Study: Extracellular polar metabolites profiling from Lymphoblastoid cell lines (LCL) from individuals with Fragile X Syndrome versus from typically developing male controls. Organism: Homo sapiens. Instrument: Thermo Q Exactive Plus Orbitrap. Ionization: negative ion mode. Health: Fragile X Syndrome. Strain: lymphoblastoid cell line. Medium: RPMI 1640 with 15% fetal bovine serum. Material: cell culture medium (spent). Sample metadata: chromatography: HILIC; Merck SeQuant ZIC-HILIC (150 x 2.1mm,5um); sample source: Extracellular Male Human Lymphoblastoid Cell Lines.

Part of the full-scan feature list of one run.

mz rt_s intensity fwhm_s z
136.014 384 7.3e4 75 -
117.045 384 6.9e4 9 -
137.046 384 6.6e4 9 -
217.072 384 6.5e4 35 -
100.003 384 6.5e4 16 -
172.051 384 6.3e4 17 -
181.051 384 6.1e4 9 -
172.070 384 6.0e4 35 -
149.035 384 5.9e4 30 -
248.957 384 5.8e4 15 -
79.029 384 5.8e4 7 -
146.024 384 5.7e4 68 -
84.019 384 5.5e4 7 -
126.030 384 5.3e4 17 -
220.083 384 5.3e4 10 -
123.066 384 4.6e4 6 -
106.048 384 4.5e4 14 -
164.057 384 4.2e4 12 -
236.003 386 1.4e5 16 -
214.021 386 1.2e5 17 -
325.042 386 9.6e4 10 1
115.050 386 7.5e4 45 -
184.960 386 6.8e4 94 -
117.054 386 5.6e4 25 -
156.894 386 5.1e4 59 -
126.055 386 4.7e4 35 -
143.045 386 4.1e4 9 -
89.026 387 1.4e5 4 -
251.951 387 8.6e4 16 1
290.944 387 5.2e4 9 -
192.911 390 1.8e5 68 -
180.988 390 8.6e4 94 -
136.998 390 6.9e4 6 -
167.057 390 5.9e4 58 -
196.010 390 4.6e4 27 -
125.071 390 4.2e4 10 -
187.097 392 1.1e5 56 -
296.074 392 5.3e4 14 -
152.995 392 5.3e4 9 -
90.970 392 5.0e4 25 -
116.074 392 4.8e4 6 -
106.043 392 4.0e4 6 -
238.870 393 1.4e5 68 -
234.872 393 1.2e5 71 -
228.931 393 8.8e4 42 -
190.001 393 6.1e4 12 -
272.883 395 2.8e5 62 -
114.055 395 2.7e5 7 -
162.959 395 1.6e5 48 -
201.049 395 7.5e4 13 -
255.132 395 6.9e4 9 1
122.966 395 6.4e4 46 -
158.126 395 5.4e4 82 -
89.020 396 1.1e5 13 -
239.871 396 9.0e4 39 -
154.946 396 8.5e4 36 -
316.890 396 5.3e4 62 -
96.983 396 4.1e4 14 -
237.871 396 1.5e5 68 -
81.044 397 3.8e5 52 -
82.040 397 3.5e5 43 -
117.019 397 1.4e5 6 -
94.003 397 1.3e5 10 -
182.046 397 1.0e5 12 -
143.035 397 1.0e5 10 -
215.093 397 8.3e4 30 -
76.003 397 7.5e4 9 -
147.055 397 6.1e4 23 -
219.088 397 6.1e4 10 -
189.041 397 6.0e4 13 -
122.071 397 6.0e4 38 -
79.029 397 5.7e4 16 -
180.041 397 5.5e4 6 -
180.077 397 5.4e4 29 -
226.084 397 5.2e4 4 -
153.066 397 5.0e4 17 -
220.083 397 4.9e4 7 -
160.070 397 4.8e4 17 -
270.111 397 4.5e4 4 -
187.081 397 4.5e4 12 -
97.003 397 4.4e4 6 -
164.065 397 4.3e4 7 -
185.117 397 4.3e4 22 -
236.870 399 7.3e4 71 -
172.051 399 6.9e4 10 -
137.046 399 6.7e4 10 -
140.071 399 6.0e4 50 -
106.917 399 4.6e4 10 -
124.039 399 4.5e4 42 -
221.154 399 4.4e4 69 -
231.100 399 4.3e4 6 -
72.008 399 4.0e4 32 -
172.957 400 2.4e5 39 -
240.871 400 1.9e5 68 -
143.915 400 1.3e5 55 -
242.873 400 8.5e4 27 -
231.006 400 4.2e4 40 -
117.020 402 1.5e5 6 -
115.002 402 6.3e4 52 -
122.024 402 5.7e4 51 -
137.071 402 5.0e4 9 -
155.045 402 4.8e4 30 -
112.998 402 4.4e4 22 -
100.003 402 4.4e4 13 -
217.108 402 4.3e4 45 -
92.994 402 4.0e4 10 -
573.116 403 8.5e4 17 -
199.033 403 5.9e4 10 -
273.883 403 5.9e4 54 -
108.933 403 4.7e4 36 -
138.018 405 5.3e4 24 -
235.953 405 4.8e4 30 -
131.044 405 4.2e4 6 -
157.086 406 9.7e4 65 -
114.058 406 4.9e4 6 -
126.018 406 4.1e4 6 -
285.039 408 8.2e4 11 -
78.965 408 6.4e4 86 -
103.998 408 6.1e4 53 -
317.112 408 4.4e4 13 -
100.932 409 3.7e5 17 -
115.919 409 3.1e5 29 -
173.056 409 7.0e4 14 -
116.920 409 4.2e4 10 -
78.958 409 4.1e4 7 -
149.044 410 3.8e5 14 -
135.970 410 1.4e5 85 -
251.986 410 6.3e4 13 -
351.050 410 6.1e4 10 -
101.932 410 5.9e4 10 -
319.984 410 5.7e4 13 -
132.922 410 5.4e4 27 -
115.052 410 5.0e4 11 -
214.965 410 4.2e4 13 -
164.115 410 4.2e4 23 -
265.044 412 2.9e5 13 -
230.971 412 2.3e5 13 1
91.021 412 1.7e5 105 -
170.996 412 1.2e5 20 -
276.983 412 1.2e5 11 1
100.984 412 1.2e5 86 -
131.045 412 1.1e5 13 -
171.102 412 1.0e5 101 -
163.039 412 7.9e4 17 -
187.108 412 7.2e4 13 -
354.032 412 6.0e4 10 -
279.992 412 5.9e4 11 -
118.932 412 5.6e4 75 -
309.100 412 4.8e4 9 -
164.071 412 4.5e4 17 -
255.035 412 8.0e4 13 -
88.039 413 3.9e5 20 -
168.077 413 3.5e5 16 -
383.123 413 3.5e5 10 1
217.991 413 2.2e5 11 -
311.116 413 2.0e5 9 1
236.002 413 1.9e5 11 -
300.039 413 1.6e5 22 1
242.041 413 1.4e5 20 -
89.020 413 1.2e5 9 -
405.104 413 1.2e5 11 -
249.981 413 9.3e4 11 -
265.074 413 7.1e4 10 -
136.998 413 7.1e4 9 -
333.012 413 6.6e4 11 -
156.077 413 5.8e4 11 -
96.983 413 5.0e4 14 -
310.119 413 4.7e4 9 -
308.013 413 4.7e4 23 -
119.049 413 4.2e4 11 -
275.986 413 4.1e4 12 -
136.050 415 3.9e5 9 -
137.046 415 7.1e4 7 -
134.060 415 6.5e4 20 -
253.997 415 6.3e4 16 -
189.041 415 6.1e4 6 -
391.155 415 5.4e4 13 -
178.050 415 5.0e4 27 -
100.003 415 4.5e4 13 -
126.055 415 4.3e4 17 -
332.135 415 4.0e4 11 -
283.069 416 7.4e4 13 -
165.018 416 6.0e4 53 -
154.061 416 5.2e4 35 -
126.018 416 4.8e4 12 -
141.029 416 4.2e4 22 -
253.055 416 4.1e4 10 -
144.065 416 4.1e4 10 -
92.032 418 5.5e4 22 -
295.084 418 1.7e5 9 1
220.007 419 3.4e5 10 -
338.114 419 5.1e4 10 -
294.088 419 5.0e4 9 1
339.110 419 1.9e5 9 1
135.044 420 2.1e5 29 -
148.062 420 7.6e4 17 -
197.082 420 7.3e4 22 -
144.019 420 6.6e4 14 -
162.959 420 6.2e4 14 -
115.029 420 5.7e4 12 -
149.035 420 5.3e4 14 -
212.057 420 5.2e4 12 -
219.088 420 4.4e4 10 -
119.043 420 4.1e4 16 -
146.046 420 4.0e4 7 -
78.917 422 1.7e5 6 -
94.040 422 6.1e4 10 -
201.089 422 5.4e4 13 -
98.035 422 5.3e4 10 -
156.894 422 5.3e4 10 -
217.952 422 5.3e4 10 -
114.933 423 3.2e5 79 -
71.012 423 2.7e5 7 -
118.926 423 2.0e5 79 -
279.982 423 1.2e5 14 -
132.029 423 8.3e4 13 -
261.978 423 6.4e4 10 -
239.003 423 5.2e4 13 -
151.039 425 4.2e4 14 -
315.094 426 1.9e5 9 -
109.076 426 5.7e4 76 -
242.960 428 9.8e4 14 -
158.054 428 7.1e4 6 -
154.061 428 6.0e4 9 -
147.055 428 5.8e4 17 -
172.954 428 5.6e4 7 -
276.987 428 5.4e4 13 -
207.088 428 5.2e4 13 -
293.049 428 5.1e4 10 -
226.084 428 5.0e4 4 -
126.030 428 4.6e4 16 -
241.120 428 4.4e4 4 -
238.084 428 4.4e4 7 -
234.099 428 4.3e4 4 -
259.095 428 4.3e4 12 -
265.121 428 4.2e4 4 -
322.083 429 3.9e5 13 -
107.024 429 2.8e5 29 -
200.057 429 1.3e5 37 -
94.003 429 1.3e5 13 -
117.020 429 1.1e5 14 -
153.016 429 9.3e4 13 -
256.059 429 8.8e4 16 -
188.093 429 8.7e4 20 -
193.072 429 8.5e4 22 -
170.046 429 8.2e4 13 -
182.046 429 8.2e4 17 -
187.073 429 7.9e4 13 -
185.046 429 7.8e4 17 -
172.070 429 6.5e4 26 -
123.044 429 6.0e4 85 -
122.024 429 6.0e4 23 -
218.068 429 5.9e4 35 -
187.081 429 5.4e4 7 -
325.040 429 4.8e4 6 -
270.111 429 4.1e4 6 -
111.007 431 1.2e5 7 -
234.955 431 6.2e4 12 -
200.067 431 5.6e4 10 -
303.058 431 4.9e4 9 -
140.918 432 1.7e5 16 -
179.843 432 1.4e5 10 -
136.897 432 1.4e5 6 -
134.888 432 1.2e5 6 -
176.849 432 7.6e4 7 -
189.002 432 6.5e4 10 -
255.822 432 4.4e4 7 -
304.978 432 8.2e4 13 1
257.819 432 4.7e4 7 -
266.946 433 2.5e5 10 -
129.018 433 1.9e5 16 -
182.031 433 1.8e5 19 -
259.986 433 1.7e5 16 -
181.841 433 1.6e5 9 -
141.018 433 1.3e5 19 -
76.003 433 1.0e5 11 -
127.050 433 9.2e4 22 -
156.894 433 6.2e4 6 -
176.816 433 5.7e4 6 -
260.986 433 5.6e4 8 -
146.024 433 4.2e4 6 -
134.888 435 2.3e5 7 -
95.013 435 1.6e5 17 -
142.050 435 5.6e4 42 -
127.002 435 5.2e4 11 -
83.012 436 1.8e5 17 -
72.992 436 1.1e5 16 -
297.687 436 1.0e5 9 -
124.039 436 7.7e4 13 -
99.044 436 6.6e4 9 -
487.000 436 6.6e4 11 1
357.032 436 5.7e4 10 -
151.039 436 5.1e4 7 -
226.976 436 4.8e4 9 -
94.037 436 4.8e4 37 -
270.927 436 4.6e4 10 -
246.947 438 3.0e5 10 -
99.007 438 2.5e5 17 -
159.029 438 1.9e5 19 -
261.984 438 1.5e5 15 -
142.916 438 1.5e5 20 -
224.979 438 1.3e5 9 -
297.887 438 1.1e5 13 -
204.088 438 6.8e4 6 -
296.689 438 6.2e4 10 -
268.929 438 5.7e4 10 -
447.032 438 5.4e4 10 -
102.026 438 5.0e4 10 -
103.039 438 4.9e4 7 -
242.068 438 4.4e4 4 -
368.109 439 4.0e5 14 -
298.887 439 2.7e5 13 -
111.007 439 1.9e5 14 -
295.887 439 1.7e5 13 -
97.028 439 1.7e5 19 -
296.885 439 1.6e5 14 -
245.114 439 1.6e5 13 -
294.886 439 1.5e5 13 -
118.898 439 8.2e4 30 -
164.038 439 7.5e4 7 -
115.002 439 6.2e4 24 -
295.689 439 5.9e4 4 -
449.030 439 5.7e4 10 -
484.999 439 4.4e4 11 -
292.888 439 1.3e5 13 -
300.889 439 1.0e5 10 -
253.737 441 3.1e5 13 -
248.945 441 2.8e5 10 -
168.017 441 2.1e5 13 -
232.802 441 1.9e5 7 -
197.021 441 1.6e5 16 -
251.739 441 1.4e5 11 -
236.804 441 1.1e5 11 -
299.685 441 9.6e4 10 -
234.798 441 9.1e4 10 -
205.052 441 5.9e4 20 -
327.897 441 4.8e4 10 -
472.082 441 4.3e4 10 -
339.913 442 3.8e5 10 -
230.801 442 2.5e5 14 -
152.045 442 2.2e5 6 -
255.735 442 2.2e5 11 -
225.089 442 2.1e5 7 -
234.803 442 2.0e5 24 -
254.736 442 1.8e5 10 -
250.741 442 1.5e5 7 -
96.055 442 1.5e5 14 -
233.800 442 1.4e5 14 -
132.019 442 1.3e5 6 -
135.066 442 1.3e5 6 -
199.073 442 1.1e5 9 -
470.083 442 8.8e4 7 -
369.110 442 7.3e4 20 1
300.883 442 6.9e4 13 -
277.074 442 5.2e4 19 -
294.894 442 4.9e4 10 -
303.936 442 4.8e4 10 -
285.111 442 4.6e4 4 -
237.797 442 4.2e4 4 -
300.937 442 4.1e4 11 -
336.914 442 3.1e5 10 1
341.912 442 2.5e5 10 -
231.803 442 1.8e5 16 -
353.090 442 9.5e4 9 1
343.910 442 7.0e4 11 -
257.732 442 4.9e4 13 -
555.155 442 4.2e4 9 -
93.008 443 4.0e5 7 -
211.784 443 3.2e5 16 -
160.051 443 2.9e5 7 -
173.046 443 2.6e5 6 -
252.739 443 2.5e5 9 -
184.062 443 2.5e5 7 -
321.003 443 2.1e5 10 -
174.078 443 2.0e5 7 -
210.078 443 2.0e5 7 -
137.035 443 1.9e5 13 -
133.059 443 1.9e5 7 -
158.046 443 1.8e5 6 -
344.914 443 1.7e5 10 1
183.067 443 1.6e5 7 -
135.055 443 1.5e5 9 -
203.093 443 1.5e5 9 -
191.057 443 1.5e5 7 -
204.088 443 1.4e5 6 -
362.956 443 1.4e5 7 1
471.079 443 1.4e5 7 -
147.030 443 1.4e5 7 -
166.061 443 1.3e5 6 -
188.057 443 1.2e5 7 -
205.073 443 1.2e5 6 -
152.871 443 1.2e5 16 -
146.054 443 1.2e5 9 -
124.014 443 1.1e5 6 -
227.104 443 1.1e5 7 -
178.061 443 1.1e5 6 -
138.030 443 1.1e5 20 -
158.071 443 1.0e5 6 -
238.796 443 9.6e4 10 -
158.034 443 9.5e4 16 -
